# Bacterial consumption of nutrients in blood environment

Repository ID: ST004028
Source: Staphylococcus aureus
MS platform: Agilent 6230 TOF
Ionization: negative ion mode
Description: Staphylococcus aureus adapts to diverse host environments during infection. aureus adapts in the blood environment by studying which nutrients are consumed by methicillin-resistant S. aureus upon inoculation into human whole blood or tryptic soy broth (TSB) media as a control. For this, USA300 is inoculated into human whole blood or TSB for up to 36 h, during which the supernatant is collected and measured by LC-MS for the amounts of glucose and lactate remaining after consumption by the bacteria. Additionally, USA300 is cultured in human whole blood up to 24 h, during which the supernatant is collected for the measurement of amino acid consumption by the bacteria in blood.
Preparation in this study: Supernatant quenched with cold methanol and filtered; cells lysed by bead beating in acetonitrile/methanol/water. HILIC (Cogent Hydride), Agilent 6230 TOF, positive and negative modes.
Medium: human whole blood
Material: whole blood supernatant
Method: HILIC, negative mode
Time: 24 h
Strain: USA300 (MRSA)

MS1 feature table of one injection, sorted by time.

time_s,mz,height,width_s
94,456.101,1.0e4,10
95,621.229,1.2e4,5
95,576.998,1.1e4,6
95,872.307,1.0e4,10
95,378.913,9.2e3,7
95,605.188,8.3e3,9
95,496.862,8.1e3,6
95,631.202,7.6e3,8
95,421.138,7.1e3,6
96,1115.948,2.6e4,10
96,586.852,2.1e4,11
96,629.190,1.8e4,13
96,608.834,1.7e4,10
96,378.072,9.9e3,9
96,719.206,7.9e3,6
96,178.934,6.8e3,6
97,233.948,2.6e4,11
97,571.131,1.8e4,15
97,531.216,1.8e4,13
97,624.807,1.2e4,15
97,632.785,1.1e4,11
97,381.106,8.7e3,6
97,826.772,7.9e3,11
97,503.975,6.9e3,5
97,335.959,6.3e3,6
98,526.832,3.3e4,21
98,747.129,9.2e3,6
98,965.063,9.1e3,5
98,670.040,8.2e3,13
98,883.062,7.5e3,6
98,768.018,6.9e3,10
98,664.252,5.9e3,8
99,867.086,3.0e4,9
99,231.967,2.6e4,15
99,1085.023,1.1e4,7
99,987.045,9.6e3,8
99,115.919,9.4e3,10
99,535.150,8.3e3,8
99,869.070,6.2e3,6
100,442.086,2.8e4,12
100,507.122,2.2e4,18
100,671.133,1.2e4,10
100,443.081,1.0e4,13
100,785.083,6.2e3,6
101,1057.918,8.4e3,9
101,860.179,8.0e3,4
101,252.909,7.8e3,9
102,418.040,2.6e4,11
102,622.273,2.5e4,7
102,524.296,2.0e4,8
102,416.127,9.7e3,6
102,508.896,9.7e3,13
102,891.385,9.5e3,7
102,836.482,8.5e3,6
102,386.974,8.1e3,12
103,388.061,2.9e4,9
103,364.055,2.5e4,9
103,550.084,2.2e4,12
103,320.061,2.2e4,15
103,263.019,2.1e4,9
103,426.154,1.8e4,4
103,161.043,1.7e4,4
103,259.022,1.6e4,17
103,145.015,1.5e4,8
103,309.003,1.3e4,4
103,340.055,1.1e4,15
103,454.195,1.1e4,9
103,389.070,1.1e4,10
103,225.080,1.1e4,5
103,345.025,1.0e4,7
103,611.881,9.9e3,8
103,556.793,8.6e3,12
103,618.245,8.0e3,7
103,719.320,7.7e3,4
103,646.258,7.3e3,7
103,1037.996,6.6e3,8
104,393.073,3.3e4,5
104,609.917,3.3e4,11
104,198.024,3.3e4,23
104,266.972,3.2e4,12
104,181.046,3.0e4,23
104,354.886,2.9e4,9
104,414.856,2.6e4,15
104,378.857,2.4e4,7
104,507.205,2.0e4,21
104,403.058,1.8e4,6
104,85.028,1.8e4,16
104,286.032,1.7e4,8
104,541.158,1.7e4,7
104,491.036,1.6e4,7
104,459.211,1.3e4,6
104,624.200,1.1e4,7
104,243.054,1.0e4,13
104,194.031,1.0e4,29
104,583.202,9.1e3,11
104,422.988,9.0e3,12
104,708.977,8.8e3,5
104,300.886,8.7e3,4
104,527.914,8.5e3,10
104,582.180,8.3e3,11
104,313.043,7.9e3,13
104,530.107,7.6e3,6
104,568.265,7.3e3,8
105,439.174,3.1e4,20
105,150.020,2.6e4,16
105,174.947,2.6e4,10
105,413.964,2.2e4,13
105,274.920,2.2e4,10
105,316.892,2.0e4,8
105,88.987,2.0e4,11
105,354.124,1.9e4,7
105,407.135,1.9e4,14
105,312.944,1.9e4,10
105,514.248,1.8e4,11
105,140.992,1.8e4,5
105,78.918,1.7e4,13
105,396.854,1.7e4,8
105,265.145,1.6e4,16
105,298.886,1.6e4,8
105,80.916,1.5e4,12
105,299.150,1.3e4,14
105,371.985,1.2e4,4
105,380.853,1.2e4,5
105,502.195,1.2e4,9
105,610.994,1.1e4,6
105,378.906,1.1e4,10
105,508.194,1.1e4,5
105,350.971,1.1e4,9
105,494.181,9.6e3,10
105,763.365,8.3e3,12
105,415.068,7.1e3,7
106,129.019,2.7e4,11
106,721.321,2.4e4,14
106,363.120,2.1e4,18
106,370.995,2.0e4,6
106,734.197,1.8e4,10
106,500.232,1.8e4,9
106,163.029,1.6e4,11
106,421.136,1.6e4,8
106,428.856,1.6e4,34
106,655.255,1.6e4,11
106,573.178,1.5e4,8
106,130.998,1.4e4,4
106,130.048,1.3e4,5
106,528.261,1.3e4,9
106,565.145,1.2e4,5
106,410.921,1.0e4,8
106,372.068,7.8e3,7
106,555.226,7.3e3,7
106,299.028,7.2e3,10
106,283.131,7.2e3,12
107,182.032,2.8e4,11
107,735.335,2.7e4,14
107,467.158,2.6e4,11
107,544.282,2.0e4,6
107,330.953,2.0e4,10
107,749.351,2.0e4,15
107,451.185,1.8e4,14
107,384.082,1.6e4,11
107,268.992,1.5e4,28
107,398.106,1.3e4,7
107,334.068,1.3e4,14
107,243.016,1.2e4,7
107,707.308,1.2e4,14
107,827.852,1.2e4,13
107,537.208,1.1e4,13
107,303.026,1.0e4,13
107,252.023,9.9e3,31
107,171.059,9.9e3,12
107,221.949,8.7e3,6
107,482.064,8.7e3,5
107,236.092,7.5e3,11
107,873.192,7.5e3,7
107,323.159,6.8e3,10
108,487.207,3.0e4,12
108,501.220,2.6e4,10
108,296.988,2.5e4,7
108,501.143,2.3e4,12
108,225.018,2.1e4,17
108,505.231,2.1e4,10
108,530.272,1.9e4,8
108,189.019,1.9e4,7
108,213.009,1.8e4,30
108,223.041,1.8e4,10
108,729.874,1.8e4,15
108,291.025,1.7e4,12
108,477.222,1.6e4,6
108,414.088,1.5e4,11
108,495.185,1.5e4,18
108,504.188,1.4e4,7
108,631.898,1.4e4,14
108,379.066,1.4e4,16
108,516.240,1.3e4,4
108,361.021,1.3e4,12
108,475.108,1.1e4,14
108,476.204,1.0e4,9
108,326.080,9.9e3,5
108,536.223,9.8e3,9
108,337.049,9.7e3,16
108,597.186,9.6e3,6
